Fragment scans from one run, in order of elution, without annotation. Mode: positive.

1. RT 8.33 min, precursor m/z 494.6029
mz,intensity
147.045,45
226.954,51
240.182,49
244.847,50
270.319,44
283.165,47
288.924,100
291.160,59
298.973,47
304.108,49
304.171,52
328.913,49
355.049,44
357.149,44
386.946,52
389.161,41
401.166,42
427.215,48
455.148,48
478.208,41
486.872,55

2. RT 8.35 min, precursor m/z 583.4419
mz,intensity
157.054,86
200.953,85
226.944,66
242.917,65
277.140,68
279.211,55
294.135,60
300.227,54
310.916,54
311.256,60
326.122,60
337.126,57
353.918,80
362.927,51
375.088,62
381.353,66
395.320,57
424.902,57
447.919,40
473.433,71
507.130,55
509.746,57
533.334,62
537.091,58
540.407,60
545.986,54
554.097,58
556.798,89
580.346,100
580.394,89
580.792,55
580.864,62
581.312,57
581.364,51
581.420,55

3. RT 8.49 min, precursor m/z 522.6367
mz,intensity
124.082,58
154.041,61
208.762,66
235.113,85
243.141,88
267.223,54
270.240,84
276.902,84
289.871,54
311.829,58
320.889,85
350.214,60
372.810,75
375.316,79
386.183,57
406.890,66
412.464,87
413.281,61
417.751,93
420.337,55
425.300,66
436.365,57
437.022,61
456.176,63
461.324,72
473.347,57
473.806,57
477.017,60
477.800,58
481.299,66
500.004,85
500.053,100
519.371,58
519.846,93
520.328,58
520.818,73

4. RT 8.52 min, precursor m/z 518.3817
mz,intensity
134.091,43
155.103,37
158.960,64
166.055,48
200.161,36
226.951,36
270.331,36
293.146,36
306.089,36
309.279,38
316.222,50
335.878,35
381.294,35
391.173,35
395.221,36
400.902,38
405.345,47
418.995,36
426.084,35
455.262,39
482.254,42
495.218,37
497.861,39
500.377,44
506.234,48
506.754,35
507.847,38
515.223,42
515.291,37
515.354,36
515.365,80
515.383,100
516.258,34
516.366,70
516.454,40
516.654,36

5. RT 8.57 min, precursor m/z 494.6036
mz,intensity
136.057,29
144.931,33
166.088,38
212.139,26
221.155,41
221.195,39
267.213,26
288.919,100
290.929,30
291.720,27
306.103,33
336.020,33
351.836,31
360.318,30
366.143,38
373.701,41
383.151,27
424.176,35
424.897,29
426.240,27
437.059,30
447.142,31
454.256,26
457.774,30
459.215,33
463.373,30
477.368,27
481.245,30
481.486,33
487.271,33
487.763,33
489.822,29
491.448,27
492.800,26

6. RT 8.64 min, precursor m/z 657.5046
mz,intensity
162.127,69
186.124,70
200.954,64
226.953,56
262.185,75
263.133,56
285.184,64
291.221,52
313.271,51
316.191,60
320.957,49
329.173,56
357.800,55
376.214,52
376.319,51
382.411,62
425.822,69
440.152,55
448.343,55
453.227,74
456.839,100
518.260,53
519.180,58
525.775,62
526.003,49
530.769,52
533.316,60
614.787,51
622.399,70
625.849,57
631.977,66
641.341,61
643.848,69
654.383,52
655.381,66
655.447,64

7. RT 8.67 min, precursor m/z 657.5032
mz,intensity
167.139,70
218.843,89
225.164,70
226.956,82
276.266,100
350.136,75
365.093,63
375.197,46
390.151,67
398.285,61
409.112,65
421.496,68
423.734,81
430.994,77
447.753,61
452.845,61
491.268,79
574.298,100
598.954,68
600.859,72
621.356,61
628.420,68

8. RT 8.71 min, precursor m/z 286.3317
mz,intensity
142.154,28
171.786,19
198.913,21
220.929,19
243.877,21
243.980,19
246.004,20
264.248,19
268.151,20
268.291,21
269.198,24
271.245,19
275.889,23
283.848,23
284.080,19
284.167,23
284.292,100

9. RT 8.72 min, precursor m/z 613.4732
mz,intensity
135.003,79
195.098,66
260.940,66
295.201,100
313.211,68
331.163,62
331.225,74
333.272,100
335.109,68
341.937,77
468.309,70
483.305,76
498.839,83
526.670,100
549.279,72
573.416,74
574.141,76
591.421,60
593.866,66
594.482,66
595.404,81
610.020,68
611.382,64
611.914,72

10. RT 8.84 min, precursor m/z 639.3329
mz,intensity
198.085,6
226.949,15
254.143,6
289.179,6
312.291,6
369.940,8
430.912,6
465.226,28
466.235,16
477.840,7
479.241,9
480.247,17
481.259,19
492.205,11
503.242,9
504.242,9
521.253,17
522.257,11
525.475,7
535.228,6
538.764,6
543.699,8
565.176,6
565.244,100
566.247,66
566.896,6
567.245,8
579.249,7
580.260,11
588.323,12
608.237,9
611.273,6
614.345,6
623.076,6
635.470,7
637.402,7

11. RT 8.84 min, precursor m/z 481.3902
mz,intensity
239.058,63
243.047,68
251.182,62
266.922,93
324.329,75
348.327,70
424.240,62
431.054,100
434.225,65
445.765,58
466.370,65
478.323,60
479.248,60
479.294,72

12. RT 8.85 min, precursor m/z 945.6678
mz,intensity
158.961,78
172.070,97
200.949,78
214.085,64
253.135,93
264.972,67
281.004,79
287.068,88
287.162,83
295.948,79
301.225,98
359.158,62
379.206,69
400.809,64
404.943,62
411.202,78
413.218,78
420.824,64
421.139,71
430.910,72
447.898,66
463.208,69
473.171,66
475.772,83
519.335,83
534.003,71
579.351,84
607.385,97
612.669,72
710.811,67
812.419,74
827.925,71
842.827,66
844.012,71
856.824,100
900.994,67

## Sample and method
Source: Cyanobacteria
MS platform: maXis
Preparation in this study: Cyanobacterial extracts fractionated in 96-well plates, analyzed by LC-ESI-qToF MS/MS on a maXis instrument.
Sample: method: LC-ESI-qToF MS/MS, maXis
Dataset: Cyanobacteria
